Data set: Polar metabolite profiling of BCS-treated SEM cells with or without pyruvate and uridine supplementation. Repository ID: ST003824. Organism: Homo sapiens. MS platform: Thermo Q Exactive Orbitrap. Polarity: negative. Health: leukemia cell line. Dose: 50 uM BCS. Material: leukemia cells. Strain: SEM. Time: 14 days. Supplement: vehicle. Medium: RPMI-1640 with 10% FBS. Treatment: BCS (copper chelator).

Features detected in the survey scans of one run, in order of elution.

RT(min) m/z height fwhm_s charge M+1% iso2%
7.58 207.034 8.2e4 24 - - -
7.58 291.008 7.1e4 21 - - -
7.58 103.040 6.8e4 44 - - -
7.58 402.061 6.1e4 44 - - -
7.60 220.179 3.1e5 50 - - -
7.60 425.057 1.2e5 13 - - -
7.60 399.041 7.7e4 23 - - -
7.60 423.069 6.9e4 23 - - -
7.63 80.965 7.8e5 38 - - -
7.63 784.155 2.0e5 9 1 39 -
7.63 127.004 2.0e5 26 - - -
7.63 197.996 1.3e5 44 - - -
7.63 198.986 1.2e5 30 - - -
7.63 170.993 1.1e5 14 - - -
7.63 527.043 7.8e4 30 1 26 -
7.63 191.029 5.8e4 15 - - -
7.65 254.015 1.7e5 27 - - -
7.65 87.009 9.8e5 42 - - -
7.65 330.047 2.6e5 21 - - -
7.65 390.982 1.3e5 26 - - -
7.65 199.098 8.3e4 56 - - -
7.65 152.981 7.0e4 30 - - -
7.65 187.061 6.3e4 23 - - -
7.65 200.986 6.2e4 24 - - -
7.65 118.030 5.9e4 33 - - -
7.68 223.028 2.6e5 50 - - -
7.68 162.041 1.7e5 41 - - -
7.68 204.088 1.3e5 17 - - -
7.68 133.087 6.9e4 41 - - -
7.68 90.028 5.7e4 23 - - -
7.68 169.098 5.7e4 17 - - -
7.71 170.008 1.6e5 59 - - -
7.71 193.072 1.4e5 15 - - -
7.71 235.170 9.6e4 49 - - -
7.71 93.001 8.6e4 44 - - -
7.71 152.035 6.3e4 32 - - -
7.71 122.033 5.8e4 24 - - -
7.73 243.051 1.4e5 22 - - -
7.73 424.054 1.1e5 30 - - -
7.73 210.034 9.0e4 47 - - -
7.75 427.054 1.4e5 29 - - -
7.76 381.031 2.9e5 41 - - -
7.76 71.014 2.9e5 39 - - -
7.76 323.062 2.4e5 23 1 14 -
7.76 426.070 1.4e5 23 - - -
7.76 505.064 9.0e4 18 - - -
7.76 379.015 7.1e4 19 - - -
7.76 245.043 6.4e4 10 - - -
7.78 199.170 4.9e5 149 - - -
7.78 201.040 1.6e5 29 - - -
7.78 325.998 1.1e5 16 - - -
7.78 185.112 1.0e5 51 - - -
7.78 189.052 7.1e4 32 - - -
7.78 159.103 6.1e4 21 - - -
7.78 313.004 6.1e4 36 - - -
7.80 364.053 2.3e5 24 - - -
7.80 419.988 8.9e4 26 - - -
7.81 259.046 1.7e5 23 - - -
7.81 197.977 1.1e5 15 - - -
7.81 386.035 7.7e4 18 - - -
7.81 80.916 6.8e4 6 - - -
7.81 249.171 6.8e4 26 - - -
7.81 409.025 6.2e4 20 - - -
7.81 305.051 6.0e4 25 - - -
7.81 134.025 5.8e4 8 - - -
7.81 172.142 5.7e4 38 - - -
7.83 397.080 8.5e4 12 - - -
7.83 342.045 6.1e4 22 - - -
7.83 401.057 4.0e5 45 - - -
7.83 403.061 2.4e5 20 - - -
7.83 379.069 2.3e5 17 - - -
7.83 78.919 1.2e5 11 - - -
7.83 404.044 1.1e5 20 - - -
7.83 166.040 1.1e5 54 - - -
7.83 419.068 9.4e4 36 - - -
7.83 155.108 6.1e4 29 - - -
7.83 220.147 5.6e4 23 - - -
7.85 270.946 1.1e6 9 1 6 96
7.85 578.931 7.5e4 11 1 50 16
7.86 382.063 4.2e5 17 - - -
7.86 93.034 2.2e5 50 - - -
7.86 422.004 1.4e5 28 - - -
7.86 205.160 1.2e5 47 - - -
7.86 86.025 1.1e5 36 - - -
7.86 133.014 9.8e4 33 - - -
7.86 299.044 7.7e4 45 - - -
7.86 272.089 7.2e4 9 - - -
7.86 168.984 6.1e4 8 - - -
7.88 115.076 8.3e5 6 - - -
7.88 197.978 1.0e5 18 - - -
7.88 197.979 8.5e4 6 - - -
7.88 131.024 6.1e4 18 - - -
7.90 380.068 1.0e5 6 - - -
7.90 253.093 6.4e4 12 - - -
7.91 295.885 7.9e4 17 - - -
7.91 163.113 6.9e4 27 - - -
7.91 151.997 6.7e4 23 - - -
7.91 183.013 5.9e4 9 - - -
7.93 143.108 9.2e5 17 - - -
7.93 179.056 1.3e5 24 - - -
